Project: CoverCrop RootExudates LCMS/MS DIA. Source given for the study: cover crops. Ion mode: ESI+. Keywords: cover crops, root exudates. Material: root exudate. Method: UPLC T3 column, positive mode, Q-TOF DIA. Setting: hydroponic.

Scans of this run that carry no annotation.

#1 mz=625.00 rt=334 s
77.039 18 / 91.054 21 / 95.086 14 / 105.034 74 / 105.070 21 / 107.086 17 / 109.065 21 / 112.113 100 / 115.054 26 / 119.085 22 / 121.100 21 / 123.083 64 / 128.062 19 / 129.069 18 / 133.101 16 / 135.082 24 / 137.097 15 / 145.101 14 / 159.115 14 / 172.113 16 / 173.106 27 / 175.113 16 / 177.094 18 / 273.141 15 / 277.144 19 / 293.176 14 / 305.259 28 / 321.254 14 / 335.187 16 / 351.178 15 / 363.179 14 / 365.192 18 / 367.212 14 / 413.121 82 / 414.125 16 / 423.235 14

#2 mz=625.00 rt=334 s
77.039 16 / 91.054 21 / 95.086 14 / 105.034 60 / 105.070 22 / 107.085 15 / 109.066 19 / 112.113 100 / 115.055 25 / 119.086 21 / 121.101 18 / 123.082 60 / 128.063 22 / 129.069 15 / 131.084 13 / 133.099 14 / 135.081 20 / 136.077 14 / 137.096 15 / 149.097 15 / 159.116 13 / 161.101 17 / 172.112 18 / 173.107 35 / 177.094 17 / 277.143 15 / 321.169 14 / 335.184 13 / 351.179 15 / 363.180 14 / 365.193 17 / 367.208 14 / 409.220 14 / 413.122 68 / 414.125 13 / 423.235 15

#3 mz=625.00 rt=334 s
77.039 14 / 91.054 23 / 105.034 51 / 105.070 22 / 107.085 16 / 109.066 21 / 112.112 100 / 114.092 15 / 115.055 25 / 119.086 21 / 121.100 19 / 123.082 63 / 128.063 24 / 129.068 14 / 133.100 17 / 134.097 14 / 135.081 24 / 137.095 16 / 141.070 14 / 145.102 14 / 149.098 15 / 161.098 13 / 172.112 26 / 173.107 45 / 175.111 13 / 177.094 20 / 277.143 17 / 321.168 15 / 335.184 15 / 351.178 16 / 363.180 16 / 365.194 21 / 367.209 15 / 393.191 13 / 413.121 65 / 423.239 14

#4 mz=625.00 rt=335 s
77.039 16 / 91.055 22 / 95.086 14 / 105.034 54 / 105.070 20 / 107.086 17 / 109.065 18 / 112.112 100 / 114.093 15 / 115.055 27 / 119.086 20 / 121.101 22 / 123.082 58 / 128.062 23 / 129.069 17 / 133.100 16 / 134.098 14 / 135.081 24 / 137.097 17 / 145.100 16 / 149.098 14 / 161.103 19 / 172.113 32 / 173.108 51 / 175.113 16 / 177.091 17 / 277.145 17 / 307.154 14 / 321.169 15 / 335.184 16 / 363.179 17 / 365.195 23 / 407.204 14 / 413.121 70 / 423.362 24 / 538.298 15

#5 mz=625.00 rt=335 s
77.039 18 / 91.054 21 / 105.034 66 / 105.070 23 / 107.086 18 / 109.066 22 / 109.102 15 / 112.112 100 / 114.092 16 / 115.055 25 / 119.086 22 / 121.100 22 / 123.082 59 / 128.063 24 / 129.068 18 / 131.083 16 / 133.101 19 / 135.082 23 / 137.097 18 / 149.097 15 / 161.105 17 / 163.115 15 / 165.138 26 / 172.113 34 / 173.107 45 / 175.113 18 / 335.184 16 / 365.196 21 / 390.271 15 / 413.121 80 / 414.125 16 / 423.237 15 / 423.362 54 / 424.366 16 / 538.295 24 / 599.393 17

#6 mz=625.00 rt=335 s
77.039 19 / 91.055 25 / 105.034 74 / 105.070 22 / 107.086 18 / 109.066 22 / 112.112 100 / 115.054 28 / 119.085 22 / 121.100 21 / 123.082 59 / 128.063 26 / 129.068 15 / 135.082 24 / 137.097 18 / 149.096 16 / 159.115 15 / 161.101 20 / 165.138 47 / 172.112 34 / 173.106 33 / 177.093 24 / 212.130 18 / 240.174 18 / 247.217 17 / 365.194 20 / 390.274 17 / 413.121 89 / 414.126 17 / 423.363 77 / 424.367 22 / 441.372 22 / 507.686 16 / 538.295 34 / 581.384 15 / 599.393 25

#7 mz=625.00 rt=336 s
91.055 21 / 105.034 67 / 105.071 19 / 107.085 19 / 109.067 23 / 112.112 100 / 115.055 25 / 119.086 23 / 121.100 23 / 123.081 52 / 128.063 27 / 135.081 22 / 137.096 18 / 165.138 58 / 172.112 29 / 173.107 23 / 175.112 18 / 177.096 17 / 212.132 20 / 240.173 22 / 247.217 23 / 265.228 17 / 365.196 22 / 390.272 17 / 413.120 86 / 423.362 92 / 424.365 26 / 441.373 26 / 507.689 18 / 538.296 45 / 538.798 20 / 581.381 17 / 599.393 30

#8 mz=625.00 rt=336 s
91.055 20 / 105.034 48 / 105.070 20 / 107.086 15 / 109.066 18 / 112.113 100 / 115.055 25 / 119.086 21 / 121.100 19 / 123.081 50 / 128.063 25 / 129.069 17 / 133.100 19 / 135.082 22 / 137.096 15 / 161.100 14 / 165.138 55 / 172.113 22 / 175.112 17 / 212.131 16 / 240.175 26 / 247.217 25 / 265.228 17 / 365.193 17 / 413.121 61 / 419.260 15 / 423.236 18 / 423.362 92 / 424.365 25 / 441.372 25 / 538.295 47 / 538.797 21 / 581.382 15 / 599.394 29

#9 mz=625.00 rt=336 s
91.055 19 / 105.034 31 / 105.070 18 / 107.086 14 / 109.067 20 / 112.112 90 / 114.093 13 / 115.055 24 / 119.086 17 / 121.100 18 / 123.081 48 / 128.063 24 / 129.069 13 / 133.101 15 / 135.082 20 / 145.101 14 / 149.096 14 / 161.098 13 / 165.138 41 / 175.113 18 / 240.174 26 / 247.217 16 / 321.169 13 / 365.194 16 / 405.353 14 / 413.120 29 / 419.260 13 / 423.235 15 / 423.362 100 / 424.366 30 / 441.373 27 / 538.297 40 / 538.798 14 / 581.385 16 / 599.393 31

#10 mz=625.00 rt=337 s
91.055 14 / 105.034 10 / 105.070 12 / 107.086 12 / 109.066 12 / 109.101 10 / 112.112 64 / 115.054 16 / 119.085 13 / 121.100 13 / 123.081 33 / 128.063 15 / 129.069 9 / 133.100 12 / 135.081 14 / 137.096 10 / 145.100 9 / 149.097 11 / 159.116 9 / 165.138 17 / 175.113 11 / 212.130 9 / 240.175 18 / 307.156 9 / 363.180 9 / 365.195 12 / 405.352 14 / 413.121 10 / 423.234 9 / 423.362 100 / 424.366 28 / 441.373 28 / 538.296 17 / 581.384 18 / 599.393 31 / 600.396 11

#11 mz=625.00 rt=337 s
91.054 10 / 95.086 7 / 105.070 9 / 107.085 8 / 109.066 9 / 109.101 7 / 112.112 47 / 115.055 11 / 119.086 10 / 121.101 10 / 123.081 23 / 128.063 11 / 129.068 8 / 133.100 9 / 134.097 7 / 135.082 11 / 137.095 7 / 145.101 7 / 149.097 7 / 159.117 7 / 163.061 8 / 175.111 7 / 240.175 12 / 309.121 9 / 321.255 9 / 365.193 8 / 405.351 14 / 419.262 7 / 423.234 7 / 423.362 100 / 424.365 30 / 441.372 27 / 442.377 8 / 581.383 18 / 599.393 28 / 600.395 10

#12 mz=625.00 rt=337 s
91.054 8 / 105.070 8 / 107.085 8 / 109.066 8 / 109.101 6 / 112.112 41 / 115.055 10 / 119.085 9 / 121.100 9 / 123.081 20 / 128.063 10 / 129.069 6 / 133.100 9 / 134.097 6 / 135.082 8 / 149.097 6 / 163.062 9 / 175.113 6 / 177.093 6 / 240.175 9 / 303.242 7 / 309.120 9 / 321.254 13 / 365.192 7 / 405.351 15 / 419.261 7 / 423.234 6 / 423.362 100 / 424.365 30 / 441.372 28 / 442.375 7 / 581.382 17 / 582.387 7 / 599.393 30 / 600.396 11 / 617.402 6

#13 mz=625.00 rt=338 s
91.055 9 / 105.070 9 / 107.085 8 / 109.066 8 / 112.112 43 / 115.054 11 / 119.086 9 / 121.101 9 / 123.081 22 / 128.063 11 / 129.067 6 / 133.100 8 / 134.097 7 / 135.081 7 / 137.097 7 / 145.100 7 / 149.097 6 / 159.116 6 / 163.060 7 / 240.175 7 / 303.243 9 / 309.119 9 / 321.253 17 / 363.179 7 / 365.193 9 / 405.351 15 / 419.261 7 / 423.362 100 / 424.365 31 / 441.372 29 / 442.376 8 / 581.382 17 / 582.386 6 / 599.393 31 / 600.397 11 / 617.403 6

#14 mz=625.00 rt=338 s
91.054 12 / 95.086 7 / 105.070 11 / 107.085 10 / 109.066 10 / 109.102 10 / 112.112 56 / 115.054 14 / 119.086 13 / 121.100 12 / 123.081 28 / 128.063 13 / 129.068 9 / 133.100 9 / 134.097 13 / 135.081 11 / 137.097 10 / 145.100 9 / 149.097 8 / 175.112 9 / 177.093 10 / 212.129 8 / 240.175 10 / 303.244 9 / 309.120 10 / 321.254 18 / 365.192 10 / 405.352 13 / 419.263 10 / 423.234 8 / 423.362 100 / 424.365 28 / 441.372 28 / 581.382 17 / 599.393 29 / 600.397 10

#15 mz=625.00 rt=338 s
91.054 18 / 95.086 13 / 105.070 16 / 107.085 16 / 109.066 18 / 112.112 90 / 114.092 12 / 115.054 18 / 119.086 20 / 121.101 18 / 123.081 45 / 128.063 19 / 129.068 15 / 133.100 17 / 134.097 22 / 135.082 18 / 137.096 16 / 145.101 13 / 148.112 13 / 149.096 13 / 159.116 13 / 175.112 13 / 177.094 16 / 240.174 13 / 321.254 16 / 363.180 12 / 365.194 18 / 405.352 14 / 407.290 12 / 419.259 15 / 423.234 12 / 423.361 100 / 424.365 30 / 441.372 28 / 581.382 19 / 599.392 31

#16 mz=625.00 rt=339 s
91.054 19 / 95.086 12 / 105.070 17 / 107.086 17 / 109.066 19 / 109.102 13 / 112.112 100 / 114.092 14 / 115.055 22 / 119.085 18 / 121.101 19 / 123.081 52 / 128.063 22 / 129.069 14 / 133.100 17 / 134.097 18 / 135.081 19 / 137.096 17 / 145.100 15 / 149.097 14 / 159.115 14 / 175.113 14 / 177.093 16 / 240.175 15 / 277.142 13 / 321.169 12 / 335.186 13 / 365.193 16 / 379.211 14 / 407.291 14 / 419.261 17 / 423.236 14 / 423.362 54 / 424.366 13 / 441.373 15 / 599.393 16

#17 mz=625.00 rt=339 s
91.055 21 / 105.070 16 / 107.085 14 / 109.066 19 / 109.101 12 / 112.112 100 / 115.054 20 / 119.086 17 / 121.100 18 / 123.081 50 / 128.063 20 / 129.068 13 / 131.084 11 / 133.101 15 / 134.096 15 / 135.081 19 / 137.096 17 / 145.100 13 / 149.097 15 / 175.112 13 / 177.095 14 / 184.074 13 / 187.113 11 / 235.132 12 / 240.174 15 / 277.141 12 / 321.168 13 / 351.177 12 / 363.179 13 / 365.195 19 / 377.194 11 / 391.204 12 / 395.206 11 / 419.257 14 / 423.236 15 / 423.362 23

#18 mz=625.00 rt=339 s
91.054 18 / 105.070 19 / 107.085 16 / 109.066 19 / 109.101 12 / 112.112 100 / 114.092 13 / 115.055 20 / 119.086 19 / 121.101 16 / 123.081 53 / 128.063 21 / 129.069 13 / 133.101 16 / 135.081 19 / 137.096 19 / 145.101 12 / 149.097 13 / 159.116 14 / 177.093 15 / 184.074 13 / 212.129 12 / 240.174 19 / 277.141 15 / 307.154 12 / 321.168 13 / 335.184 12 / 351.176 12 / 363.178 14 / 365.194 18 / 367.208 11 / 379.208 11 / 386.217 13 / 419.262 17 / 423.237 16 / 560.308 14

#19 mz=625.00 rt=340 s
91.054 24 / 95.086 12 / 105.070 22 / 107.086 17 / 109.066 19 / 109.101 13 / 112.112 100 / 114.093 13 / 115.054 23 / 119.086 20 / 121.100 21 / 123.081 58 / 128.064 23 / 133.099 23 / 135.081 18 / 137.096 21 / 145.100 12 / 149.097 14 / 159.117 13 / 175.113 15 / 177.095 17 / 184.075 14 / 240.175 22 / 263.128 13 / 277.142 18 / 321.166 14 / 333.170 12 / 351.179 15 / 365.195 22 / 367.209 13 / 379.208 13 / 419.262 18 / 421.223 13 / 423.236 16 / 560.311 23 / 592.255 13

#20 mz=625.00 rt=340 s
91.055 20 / 105.034 14 / 105.070 18 / 107.086 16 / 109.066 20 / 109.102 13 / 112.112 100 / 114.093 13 / 115.054 22 / 119.086 18 / 121.101 18 / 123.081 52 / 128.062 22 / 129.070 13 / 133.100 19 / 135.081 18 / 137.097 18 / 145.100 14 / 149.097 14 / 159.116 14 / 175.112 14 / 177.092 15 / 205.085 14 / 240.175 22 / 277.142 21 / 321.167 13 / 335.182 13 / 351.177 15 / 363.179 15 / 365.192 16 / 419.263 20 / 423.233 13 / 475.251 14 / 560.309 35 / 560.812 15 / 592.253 12

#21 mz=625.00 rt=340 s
91.054 19 / 95.085 12 / 105.034 13 / 105.070 19 / 107.085 16 / 109.066 18 / 112.112 100 / 114.093 13 / 115.055 23 / 119.085 19 / 121.101 18 / 123.081 55 / 128.063 21 / 129.069 14 / 133.100 18 / 135.082 19 / 137.096 17 / 145.101 12 / 149.097 13 / 159.117 12 / 175.112 14 / 205.085 14 / 222.127 13 / 240.174 15 / 263.127 14 / 277.142 19 / 321.169 15 / 335.186 14 / 351.178 14 / 365.193 17 / 419.261 18 / 423.236 16 / 475.251 20 / 560.309 45 / 560.811 20 / 561.313 12

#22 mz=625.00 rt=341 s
91.054 19 / 105.033 12 / 105.070 17 / 107.086 15 / 109.065 14 / 112.112 100 / 114.093 12 / 115.054 20 / 119.086 19 / 121.100 17 / 123.081 55 / 128.062 18 / 129.069 14 / 133.099 16 / 135.082 19 / 137.097 17 / 143.085 12 / 159.116 12 / 161.097 12 / 175.114 15 / 177.093 14 / 208.111 11 / 240.176 11 / 263.128 12 / 268.135 12 / 277.142 22 / 351.178 14 / 363.177 11 / 365.194 18 / 393.192 12 / 407.205 11 / 419.259 16 / 423.236 16 / 475.252 28 / 560.309 51 / 560.810 21

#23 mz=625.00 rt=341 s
91.055 21 / 105.070 19 / 107.086 17 / 109.067 20 / 109.101 12 / 112.112 100 / 114.092 13 / 115.055 22 / 119.086 20 / 121.101 19 / 123.081 54 / 128.063 22 / 129.069 13 / 133.100 17 / 134.097 12 / 135.082 20 / 137.097 20 / 145.101 15 / 149.097 13 / 159.115 13 / 175.113 15 / 177.093 15 / 268.133 14 / 277.142 28 / 319.151 15 / 321.168 15 / 351.178 18 / 365.192 18 / 367.208 12 / 419.261 16 / 421.221 13 / 423.236 16 / 463.288 13 / 475.252 27 / 560.309 45 / 560.811 18

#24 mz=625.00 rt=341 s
91.055 21 / 105.070 18 / 107.086 16 / 109.068 22 / 112.112 100 / 115.054 22 / 119.086 19 / 121.100 18 / 123.081 50 / 128.063 22 / 129.069 14 / 133.101 17 / 134.098 13 / 135.081 19 / 137.096 18 / 141.070 13 / 145.100 13 / 149.097 12 / 159.116 13 / 177.095 17 / 235.133 13 / 268.135 14 / 277.143 31 / 277.180 15 / 319.153 15 / 321.168 15 / 335.183 13 / 349.199 13 / 351.179 22 / 365.194 21 / 407.205 12 / 419.261 15 / 423.241 14 / 463.288 13 / 475.252 22 / 560.309 27

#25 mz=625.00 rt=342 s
91.055 21 / 105.070 20 / 107.085 16 / 109.067 19 / 112.112 100 / 114.092 16 / 115.055 21 / 119.086 19 / 121.101 17 / 123.081 52 / 128.063 23 / 129.068 13 / 131.085 13 / 133.101 15 / 135.082 23 / 137.096 18 / 145.101 14 / 149.097 13 / 235.132 16 / 240.174 16 / 277.142 28 / 277.181 16 / 319.153 15 / 321.168 13 / 335.184 14 / 349.199 15 / 351.178 29 / 360.254 18 / 363.181 14 / 365.194 21 / 379.207 15 / 419.262 13 / 463.286 15 / 471.344 13 / 475.253 17 / 560.309 17

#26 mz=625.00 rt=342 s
91.055 24 / 105.070 20 / 107.086 17 / 109.066 22 / 112.112 100 / 114.092 14 / 115.055 25 / 119.086 20 / 121.101 22 / 123.081 50 / 128.063 23 / 133.101 17 / 135.081 23 / 137.096 18 / 141.070 14 / 143.084 13 / 145.101 13 / 149.097 14 / 159.116 14 / 175.113 14 / 235.132 15 / 240.174 21 / 277.141 23 / 277.181 13 / 319.154 18 / 321.168 14 / 335.184 14 / 349.199 16 / 351.180 37 / 360.253 19 / 365.193 20 / 367.210 14 / 379.209 15 / 407.203 13 / 419.259 14 / 423.236 15

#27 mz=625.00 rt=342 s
91.055 20 / 105.070 19 / 107.086 17 / 109.066 22 / 112.112 100 / 114.092 13 / 115.055 28 / 119.085 21 / 121.100 22 / 123.081 54 / 128.063 23 / 129.069 14 / 135.081 24 / 137.096 19 / 145.101 16 / 149.096 14 / 159.116 14 / 175.114 16 / 177.091 26 / 235.132 15 / 240.175 32 / 277.143 26 / 319.151 19 / 321.168 15 / 335.184 14 / 349.198 20 / 351.179 46 / 360.255 15 / 363.177 14 / 365.193 23 / 367.209 15 / 377.196 14 / 379.210 18 / 407.203 14 / 423.236 17 / 463.286 15

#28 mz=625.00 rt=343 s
91.054 20 / 105.070 21 / 107.086 16 / 109.066 21 / 112.112 100 / 115.055 25 / 119.086 21 / 121.100 22 / 123.081 51 / 127.054 13 / 128.063 26 / 129.069 15 / 131.084 14 / 133.101 18 / 134.097 14 / 135.082 22 / 137.096 13 / 141.070 13 / 145.100 15 / 159.116 15 / 175.113 16 / 177.092 24 / 212.129 13 / 240.175 33 / 277.142 21 / 319.152 17 / 321.168 14 / 349.199 22 / 351.179 44 / 363.178 15 / 365.194 18 / 367.209 14 / 379.206 15 / 381.224 13 / 391.209 13 / 463.288 18

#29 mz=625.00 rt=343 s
91.055 23 / 95.086 14 / 105.070 24 / 107.085 19 / 109.066 26 / 112.112 100 / 115.055 30 / 119.085 21 / 121.100 22 / 123.081 55 / 127.055 16 / 128.063 25 / 129.069 15 / 131.085 14 / 133.100 19 / 135.081 25 / 137.097 18 / 141.070 15 / 149.096 14 / 159.115 16 / 175.113 16 / 177.090 21 / 240.175 41 / 277.144 24 / 319.152 17 / 321.167 14 / 349.198 21 / 351.178 36 / 363.178 14 / 365.195 21 / 367.206 15 / 377.194 15 / 379.209 15 / 419.262 15 / 423.233 18 / 463.288 18

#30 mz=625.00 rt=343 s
91.055 24 / 95.086 16 / 105.070 20 / 107.086 20 / 109.066 25 / 112.112 100 / 114.092 14 / 115.055 31 / 119.086 24 / 121.099 23 / 123.081 60 / 127.055 19 / 128.063 28 / 129.069 20 / 131.085 15 / 133.101 21 / 134.097 15 / 135.081 24 / 137.096 16 / 139.119 15 / 145.100 16 / 149.097 17 / 159.116 17 / 175.112 17 / 177.094 28 / 240.175 36 / 277.143 28 / 319.154 18 / 321.168 15 / 349.197 16 / 351.181 33 / 365.193 21 / 374.268 14 / 379.209 19 / 423.235 18 / 463.288 17

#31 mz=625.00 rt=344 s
91.055 23 / 105.070 21 / 107.085 17 / 109.065 19 / 112.112 100 / 114.092 14 / 115.055 26 / 119.086 23 / 121.100 20 / 123.081 56 / 127.055 16 / 128.062 27 / 129.070 15 / 133.100 18 / 134.097 13 / 135.081 22 / 137.096 16 / 145.101 14 / 149.098 16 / 159.115 19 / 175.113 16 / 177.092 21 / 240.174 27 / 252.173 14 / 276.102 15 / 277.142 27 / 319.154 15 / 351.179 21 / 365.193 22 / 367.209 15 / 374.268 16 / 379.210 21 / 423.235 16 / 438.319 14 / 463.286 18 / 582.321 15

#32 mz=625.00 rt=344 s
91.055 23 / 95.086 15 / 105.070 22 / 107.085 21 / 109.065 20 / 112.112 100 / 115.054 28 / 119.085 23 / 120.082 14 / 121.100 23 / 123.081 59 / 127.056 15 / 128.063 28 / 129.069 15 / 131.084 15 / 133.099 21 / 135.081 23 / 137.097 18 / 145.100 15 / 149.097 15 / 177.094 27 / 240.175 23 / 252.174 17 / 276.103 18 / 277.143 24 / 315.177 16 / 319.152 15 / 321.169 15 / 351.180 19 / 365.194 22 / 374.269 16 / 379.209 19 / 391.211 16 / 423.237 15 / 463.285 18 / 582.320 18

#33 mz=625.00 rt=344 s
91.055 26 / 105.070 21 / 107.086 17 / 109.066 22 / 112.112 100 / 114.092 14 / 115.055 29 / 119.085 24 / 121.099 24 / 123.081 57 / 128.063 23 / 129.069 17 / 133.100 19 / 135.081 22 / 137.096 19 / 159.116 15 / 177.092 22 / 184.075 14 / 240.175 21 / 252.174 19 / 276.103 16 / 277.142 20 / 293.172 13 / 315.177 15 / 319.151 14 / 321.168 14 / 351.179 14 / 363.177 15 / 365.193 20 / 379.209 17 / 391.209 17 / 407.205 15 / 423.237 16 / 463.286 17 / 582.321 35 / 582.823 14

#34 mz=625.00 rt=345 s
91.055 23 / 105.070 20 / 107.086 18 / 109.067 22 / 112.112 100 / 114.092 15 / 115.055 27 / 119.085 21 / 121.100 22 / 123.081 51 / 128.063 24 / 129.069 14 / 134.098 16 / 135.082 21 / 137.096 16 / 145.100 14 / 149.096 15 / 175.113 17 / 177.095 26 / 240.174 22 / 252.174 19 / 277.143 19 / 293.173 15 / 315.177 15 / 321.170 15 / 363.179 19 / 365.193 20 / 367.210 14 / 377.195 14 / 379.210 17 / 391.210 14 / 423.236 17 / 463.290 20 / 582.321 57 / 582.824 23 / 583.325 14

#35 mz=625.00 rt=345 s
91.054 23 / 95.086 15 / 105.070 22 / 107.086 21 / 109.066 20 / 112.112 100 / 114.092 14 / 115.055 27 / 119.085 23 / 121.099 24 / 123.081 60 / 128.063 27 / 133.101 16 / 135.081 23 / 137.096 19 / 145.100 18 / 149.024 16 / 149.098 16 / 159.116 14 / 175.112 15 / 177.094 26 / 240.175 29 / 252.173 19 / 277.144 16 / 307.152 15 / 315.178 21 / 321.168 15 / 365.194 19 / 367.210 15 / 377.195 14 / 379.210 15 / 423.236 20 / 463.287 18 / 582.322 67 / 582.823 32 / 583.326 18

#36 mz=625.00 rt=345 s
91.055 23 / 105.034 19 / 105.070 21 / 107.086 20 / 109.066 21 / 112.112 100 / 115.055 28 / 119.085 22 / 121.100 21 / 123.081 56 / 128.062 25 / 129.069 17 / 133.101 15 / 135.081 25 / 137.097 18 / 145.100 15 / 149.024 17 / 149.097 16 / 159.116 15 / 175.113 17 / 177.091 18 / 240.174 31 / 252.175 17 / 315.179 23 / 365.194 19 / 367.208 15 / 391.208 15 / 393.193 15 / 407.204 15 / 421.220 16 / 423.234 17 / 454.351 20 / 463.286 17 / 582.322 59 / 582.823 25 / 609.345 16

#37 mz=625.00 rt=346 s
77.039 15 / 91.055 23 / 105.034 41 / 105.070 21 / 107.086 19 / 109.065 17 / 112.112 100 / 114.092 17 / 115.054 26 / 119.086 19 / 121.100 23 / 123.081 55 / 128.063 24 / 129.069 16 / 133.100 18 / 135.081 22 / 137.097 17 / 165.137 16 / 172.113 16 / 177.092 20 / 240.175 31 / 252.175 16 / 277.142 17 / 315.179 25 / 335.185 17 / 363.181 17 / 365.194 20 / 367.208 18 / 377.194 17 / 379.207 16 / 391.210 15 / 413.121 41 / 423.236 19 / 454.351 35 / 463.287 21 / 582.323 38

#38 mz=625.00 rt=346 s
77.039 19 / 91.054 22 / 105.033 70 / 105.069 19 / 107.086 19 / 109.066 19 / 112.112 100 / 115.054 27 / 119.086 19 / 121.100 23 / 123.081 56 / 128.063 23 / 129.069 16 / 133.100 18 / 134.098 14 / 135.082 24 / 137.097 18 / 172.112 17 / 175.113 16 / 177.091 18 / 210.127 15 / 240.175 29 / 252.174 17 / 307.151 15 / 315.179 27 / 335.183 16 / 363.179 19 / 365.193 19 / 367.209 18 / 379.211 16 / 413.121 82 / 414.126 15 / 423.237 15 / 454.350 40 / 463.285 19 / 582.323 20

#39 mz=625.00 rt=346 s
77.039 17 / 91.054 15 / 105.034 80 / 105.070 15 / 107.086 13 / 109.066 17 / 111.044 12 / 112.112 74 / 115.055 22 / 119.085 15 / 121.100 16 / 123.081 38 / 128.063 17 / 129.065 15 / 133.100 14 / 135.081 18 / 137.097 12 / 145.100 13 / 157.094 17 / 172.113 13 / 177.092 13 / 206.118 15 / 240.175 22 / 252.173 14 / 315.178 22 / 335.185 13 / 365.195 15 / 367.207 12 / 379.210 12 / 410.111 16 / 413.121 100 / 414.125 19 / 423.238 13 / 454.350 25 / 463.288 17 / 581.349 12

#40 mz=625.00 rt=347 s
77.039 15 / 91.055 12 / 105.034 74 / 105.070 10 / 107.085 11 / 109.066 10 / 111.044 10 / 112.112 57 / 115.055 16 / 119.085 12 / 121.100 11 / 123.081 30 / 128.062 14 / 133.101 11 / 135.081 12 / 137.096 10 / 149.096 9 / 175.113 9 / 177.092 9 / 178.124 9 / 206.118 14 / 240.174 15 / 315.180 17 / 335.184 9 / 363.179 9 / 365.194 10 / 379.210 11 / 410.112 22 / 413.120 100 / 414.125 21 / 421.223 9 / 423.235 9 / 439.356 11 / 453.337 9 / 454.349 15 / 463.285 10
